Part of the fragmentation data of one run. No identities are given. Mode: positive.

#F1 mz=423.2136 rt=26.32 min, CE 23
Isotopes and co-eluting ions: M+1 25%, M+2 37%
73.9095 58
155.1511 65
197.0578 62
383.7238 60
423.2134 999

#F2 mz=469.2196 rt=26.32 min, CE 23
51.9084 289
59.0554 325
111.0036 315
163.0553 307
177.9423 319
256.0916 341
301.0418 291
335.0640 349
469.2190 999

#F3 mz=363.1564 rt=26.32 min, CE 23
88.9779 167
98.9207 165
159.9411 190
222.8067 170
233.0546 305
244.9241 163
363.1565 999

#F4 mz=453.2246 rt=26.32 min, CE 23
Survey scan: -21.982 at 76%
51.0511 195
115.1112 187
124.8281 195
129.9294 179
216.7973 213
264.9191 233
453.2258 999

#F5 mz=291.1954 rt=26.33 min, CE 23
52.6386 298
70.4640 258
71.7836 280
75.6189 250
92.5930 282
139.8084 284
196.0878 252
202.0657 515
202.3981 265
215.6635 284
274.4943 289
291.1958 999

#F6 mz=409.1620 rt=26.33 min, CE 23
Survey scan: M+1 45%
53.9066 159
63.9338 150
87.7829 150
95.5784 151
143.4986 140
409.1625 999

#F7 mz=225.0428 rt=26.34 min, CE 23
77.9754 213
225.0431 999

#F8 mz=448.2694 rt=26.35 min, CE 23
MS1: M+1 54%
71.0797 821
169.1611 962
261.2925 999
273.0377 798
366.0169 886
448.2648 952

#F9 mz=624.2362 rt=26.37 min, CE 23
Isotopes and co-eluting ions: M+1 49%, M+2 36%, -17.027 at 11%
97.0452 594
131.8217 601
168.7950 606
221.0854 700
239.0949 999
241.7660 732
295.1038 723
401.7154 612
569.7261 673
611.7365 628

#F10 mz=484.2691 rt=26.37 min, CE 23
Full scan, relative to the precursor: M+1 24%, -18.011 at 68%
57.8900 225
157.8808 224
187.9539 234
219.8477 228
484.2746 999

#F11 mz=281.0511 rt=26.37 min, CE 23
86.9040 352
107.9869 352
121.9646 424
139.1500 391
168.0826 467
191.1196 434
281.0508 999

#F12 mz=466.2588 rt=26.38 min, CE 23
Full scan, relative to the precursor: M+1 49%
50.0439 686
88.9217 648
136.8755 891
202.0657 999
419.1754 733
448.1432 724

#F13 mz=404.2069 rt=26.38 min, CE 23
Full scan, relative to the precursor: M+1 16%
51.9917 959
87.1225 966
154.1871 999
237.1123 930

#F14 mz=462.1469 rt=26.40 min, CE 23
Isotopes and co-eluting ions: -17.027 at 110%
62.9896 787
74.0020 810
97.1190 834
172.8522 817
212.7781 864
236.9593 939
428.7845 999

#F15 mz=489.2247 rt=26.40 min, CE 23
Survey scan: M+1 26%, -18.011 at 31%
120.8609 29
222.0740 35
309.6999 30
360.8718 29
418.9944 35
489.2248 999

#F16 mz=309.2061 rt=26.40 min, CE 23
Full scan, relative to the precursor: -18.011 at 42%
65.3458 918
67.2674 905
110.6793 912
115.7693 952
235.8374 999
238.1275 973

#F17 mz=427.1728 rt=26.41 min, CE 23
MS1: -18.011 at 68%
75.0386 87
101.0903 78
410.7852 90
427.1722 999

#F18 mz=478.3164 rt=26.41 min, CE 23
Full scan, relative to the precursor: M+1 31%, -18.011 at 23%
75.1051 898
190.9663 780
214.1863 731
232.2003 807
278.6967 952
367.6883 999
393.7840 903

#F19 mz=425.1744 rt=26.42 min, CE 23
59.0492 199
129.9320 240
350.1483 225
414.8414 223
425.1748 999

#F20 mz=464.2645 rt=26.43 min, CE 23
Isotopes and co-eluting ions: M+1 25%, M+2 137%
69.0934 788
72.9137 864
78.8755 989
100.0667 793
231.7685 855
291.7150 999

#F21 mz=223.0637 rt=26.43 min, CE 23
79.0433 93
223.0638 999

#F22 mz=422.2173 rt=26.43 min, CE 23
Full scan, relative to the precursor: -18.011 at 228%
56.0137 612
89.9385 596
202.0657 999
267.0045 499

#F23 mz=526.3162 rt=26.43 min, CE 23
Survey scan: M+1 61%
132.9833 708
135.1328 683
145.1210 669
162.9495 665
307.8418 767
327.2005 852
441.2234 999

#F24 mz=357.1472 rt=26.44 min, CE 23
60.0727 157
70.9072 160
154.1112 170
287.0067 191
311.3289 185
357.1468 999

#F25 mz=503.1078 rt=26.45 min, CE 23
58.0332 318
115.8456 275
167.0556 565
281.0510 334
299.0617 999
359.0295 282
415.0372 826

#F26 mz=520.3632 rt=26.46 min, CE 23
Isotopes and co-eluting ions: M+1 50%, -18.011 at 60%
72.9897 862
89.0597 999
106.0868 849
119.8450 808

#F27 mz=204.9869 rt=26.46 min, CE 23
74.8907 145
204.9870 999

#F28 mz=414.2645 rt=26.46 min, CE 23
90.9734 369
101.9362 469
119.0859 442
157.8260 361
159.8692 379
265.1602 370
304.0812 372
386.9557 415
414.2690 999

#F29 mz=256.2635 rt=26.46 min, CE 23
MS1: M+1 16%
88.0757 5
256.2632 999

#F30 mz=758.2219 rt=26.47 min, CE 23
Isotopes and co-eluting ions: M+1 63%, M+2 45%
149.0452 88
167.0555 48
184.0730 245
221.0717 37
221.0838 180
225.0429 74
239.0958 211
239.1086 35
281.0504 336
296.1630 36
299.0616 999
341.0191 91
355.0694 443
355.0914 35
359.0300 219
405.7968 38
412.7881 40
415.0371 394
429.0885 550
462.4771 38
475.0111 38
503.1076 414
758.2177 71

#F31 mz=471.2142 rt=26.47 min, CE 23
64.0916 80
106.9031 80
148.8415 82
232.0627 81
454.8385 76
471.2144 999

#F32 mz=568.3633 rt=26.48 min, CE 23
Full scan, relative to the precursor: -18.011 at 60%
85.9621 822
178.8770 772
216.0826 723
219.7829 743
352.9038 999
389.3611 998

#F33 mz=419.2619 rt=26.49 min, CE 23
51.0174 723
108.8829 740
113.9143 686
191.2189 725
390.1104 999

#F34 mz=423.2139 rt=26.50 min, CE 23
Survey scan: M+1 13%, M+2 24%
89.0595 35
103.1279 21
116.0533 24
133.0860 46
279.1236 23
359.8976 20
403.8457 21
410.2849 24
423.2140 999

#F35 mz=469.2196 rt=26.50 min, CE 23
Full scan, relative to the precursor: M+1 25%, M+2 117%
55.9553 64
64.0482 76
78.0631 71
97.0861 73
98.0370 65
209.8843 70
438.0734 68
469.2194 999

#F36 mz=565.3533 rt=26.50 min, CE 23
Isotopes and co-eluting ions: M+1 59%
341.6683 999
495.1161 853

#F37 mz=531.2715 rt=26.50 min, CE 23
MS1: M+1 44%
132.0010 77
240.2226 66
397.4270 77
492.9449 72
517.8489 73
531.2731 999

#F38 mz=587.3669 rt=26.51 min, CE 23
89.0596 999
130.1246 420
131.9952 434
177.2184 427
533.5121 426

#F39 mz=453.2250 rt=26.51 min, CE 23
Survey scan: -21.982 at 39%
212.1069 80
256.8735 100
280.0554 82
321.9828 99
453.2239 999

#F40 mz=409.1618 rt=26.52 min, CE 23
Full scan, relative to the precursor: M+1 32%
52.9294 85
157.8735 92
318.7919 143
409.1620 999

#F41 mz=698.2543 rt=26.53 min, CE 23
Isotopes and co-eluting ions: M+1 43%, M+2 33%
135.8414 511
221.0853 535
225.0426 532
239.0947 826
294.1838 491
295.1029 585
367.8698 519
369.1217 999
386.8646 459
389.8846 483

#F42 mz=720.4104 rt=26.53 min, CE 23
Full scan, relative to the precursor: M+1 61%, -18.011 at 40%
78.9105 755
131.9356 952
145.0341 827
185.8879 831
205.8166 999
277.0085 850

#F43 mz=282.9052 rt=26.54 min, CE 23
84.9940 999
107.0446 821

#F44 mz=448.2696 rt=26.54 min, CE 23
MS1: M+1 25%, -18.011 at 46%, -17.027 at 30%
131.0390 966
152.1341 767
229.8332 934
324.3242 899
406.1573 999
427.7456 839

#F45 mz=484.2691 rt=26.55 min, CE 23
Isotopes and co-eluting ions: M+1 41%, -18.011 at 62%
69.9365 72
89.0598 122
133.0858 95
222.2404 82
244.8154 76
259.8291 77
323.8552 77
484.2741 999

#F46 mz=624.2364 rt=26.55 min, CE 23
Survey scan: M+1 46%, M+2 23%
69.6958 496
70.2319 600
104.8327 550
239.0948 718
276.0348 656
295.1035 999

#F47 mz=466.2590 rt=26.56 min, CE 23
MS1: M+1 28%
74.8994 724
136.8826 909
142.9475 999
168.1530 783
199.1766 778
389.4322 916

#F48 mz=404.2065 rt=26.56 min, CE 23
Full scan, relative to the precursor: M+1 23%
88.8688 520
131.0387 633
170.0152 579
202.0889 999
237.1114 586
261.1239 552

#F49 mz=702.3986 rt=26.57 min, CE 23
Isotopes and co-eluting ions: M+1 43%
89.0596 677
133.0859 999
163.1228 462
191.2105 438
232.0575 618
459.8490 507
503.3087 779
577.0097 458

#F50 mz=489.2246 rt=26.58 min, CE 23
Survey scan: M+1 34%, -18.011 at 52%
67.0770 21
82.9921 21
137.9707 23
139.0031 21
418.9954 38
489.2250 999

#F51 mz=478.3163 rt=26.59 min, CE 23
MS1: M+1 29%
73.0706 953
76.0232 876
89.0125 976
180.1618 999
199.8707 933

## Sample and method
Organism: Homo sapiens
MS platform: Thermo Orbitrap Exploris 240
Preparation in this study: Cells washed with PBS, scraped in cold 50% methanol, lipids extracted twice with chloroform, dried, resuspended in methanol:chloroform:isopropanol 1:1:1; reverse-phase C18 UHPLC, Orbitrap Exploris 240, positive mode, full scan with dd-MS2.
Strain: HFF-hTERT fibroblasts
Time: 24 hours post infection
Treatment: HCMV infection (TB40/E-GFP)
Material: cultured fibroblast cells
Sample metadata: chromatography: Reversed phase; Phenomenex Kinetex C18 (100 x 2.1mm,2.6um)
Data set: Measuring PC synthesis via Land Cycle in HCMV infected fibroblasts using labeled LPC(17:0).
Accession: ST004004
